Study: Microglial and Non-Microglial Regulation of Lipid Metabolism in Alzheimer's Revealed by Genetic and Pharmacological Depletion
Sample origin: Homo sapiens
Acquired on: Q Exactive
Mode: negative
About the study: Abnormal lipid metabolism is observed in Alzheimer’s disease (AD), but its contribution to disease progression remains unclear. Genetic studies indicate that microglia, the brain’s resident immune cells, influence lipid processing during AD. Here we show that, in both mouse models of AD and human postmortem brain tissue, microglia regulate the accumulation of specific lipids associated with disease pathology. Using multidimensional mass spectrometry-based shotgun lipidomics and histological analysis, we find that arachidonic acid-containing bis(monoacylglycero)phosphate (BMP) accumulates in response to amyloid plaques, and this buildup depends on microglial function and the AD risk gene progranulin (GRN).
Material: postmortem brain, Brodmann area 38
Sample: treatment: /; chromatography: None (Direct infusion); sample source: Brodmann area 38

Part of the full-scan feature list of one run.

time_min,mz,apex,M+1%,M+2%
2.33,596.351,4.1e4,-,-
2.33,871.561,3.8e4,-,-
2.33,643.549,3.6e4,-,-
2.34,934.656,4.4e4,-,-
2.38,819.529,3.0e4,-,-
2.39,940.821,3.6e4,-,-
2.39,857.461,2.9e4,-,-
2.40,943.795,2.7e4,-,-
2.41,587.366,4.2e4,-,-
2.42,838.585,3.1e4,-,-
2.43,645.906,4.4e4,-,-
2.43,833.923,4.3e4,-,-
2.43,699.472,3.9e4,-,-
2.43,551.950,3.7e4,-,-
2.43,600.941,3.3e4,-,-
2.43,601.947,3.3e4,-,-
2.44,831.530,3.3e4,-,-
2.45,586.226,4.4e4,-,-
2.45,977.541,4.4e4,-,-
2.45,579.273,4.2e4,-,-
2.45,609.448,3.9e4,-,-
2.45,844.599,3.8e4,-,-
2.45,594.957,3.7e4,-,-
2.45,603.507,3.5e4,-,-
2.45,551.185,3.2e4,-,-
2.46,902.595,3.9e4,-,-
2.46,919.829,3.7e4,-,-
2.47,710.966,3.6e4,-,-
2.47,840.525,3.5e4,-,-
2.48,622.952,3.6e4,-,-
2.50,954.833,3.6e4,-,-
2.52,643.549,4.3e4,-,-
2.52,961.879,4.3e4,-,-
2.52,907.919,3.5e4,-,-
2.54,699.473,4.3e4,-,-
2.54,850.515,3.9e4,-,-
2.54,762.514,3.1e4,-,-
2.54,766.389,2.8e4,-,-
2.55,618.875,4.0e4,-,-
2.56,820.557,4.4e4,-,-
2.56,567.430,3.7e4,-,-
2.56,827.556,3.4e4,-,-
2.56,788.575,3.4e4,-,-
2.56,904.940,3.2e4,-,-
2.56,692.460,3.2e4,-,-
2.56,950.915,4.5e4,-,-
2.57,740.935,4.5e4,-,-
2.57,907.526,4.3e4,-,-
2.57,600.941,4.2e4,-,-
2.57,596.466,4.1e4,-,-
2.57,607.467,4.1e4,-,-
2.57,578.909,4.1e4,-,-
2.57,911.883,4.0e4,-,-
2.57,884.594,3.9e4,-,-
2.57,609.448,3.8e4,-,-
2.57,722.966,3.6e4,-,-
2.57,586.226,3.5e4,-,-
2.59,582.373,3.0e4,-,-
2.59,723.450,2.8e4,-,-
2.63,820.478,3.7e4,-,-
2.63,810.432,3.7e4,-,-
2.63,593.231,3.5e4,-,-
2.63,702.959,3.1e4,-,-
2.63,668.958,2.8e4,-,-
2.64,714.997,4.2e4,-,-
2.64,826.552,4.2e4,-,-
2.64,585.483,4.2e4,-,-
2.64,761.894,4.0e4,-,-
2.64,911.883,3.5e4,-,-
2.64,659.444,3.2e4,-,-
2.64,845.558,3.0e4,-,-
2.65,579.273,3.5e4,-,-
2.65,560.955,2.9e4,-,-
2.66,750.476,4.4e4,-,-
2.66,582.277,3.4e4,-,-
2.67,781.527,3.2e4,-,-
2.68,838.586,4.3e4,-,-
2.68,943.796,3.6e4,-,-
2.68,954.834,3.4e4,-,-
2.68,823.575,2.8e4,-,-
2.69,767.512,3.3e4,-,-
2.70,604.358,3.3e4,-,-
2.71,592.860,2.9e4,-,-
2.72,766.564,3.6e4,-,-
2.73,660.547,4.3e4,-,-
2.73,607.883,3.8e4,-,-
2.74,721.495,4.1e4,-,-
2.75,606.884,4.4e4,-,-
2.75,684.535,4.2e4,-,-
2.75,715.320,3.7e4,-,-
2.75,820.477,3.2e4,-,-
2.75,903.598,3.2e4,-,-
2.76,743.536,4.4e4,-,-
2.76,863.613,4.1e4,-,-
2.76,583.452,3.6e4,-,-
2.76,822.556,3.5e4,-,-
2.76,717.520,3.1e4,-,-
2.76,603.317,3.0e4,-,-
2.76,622.952,3.1e4,-,-
2.77,956.915,4.5e4,-,-
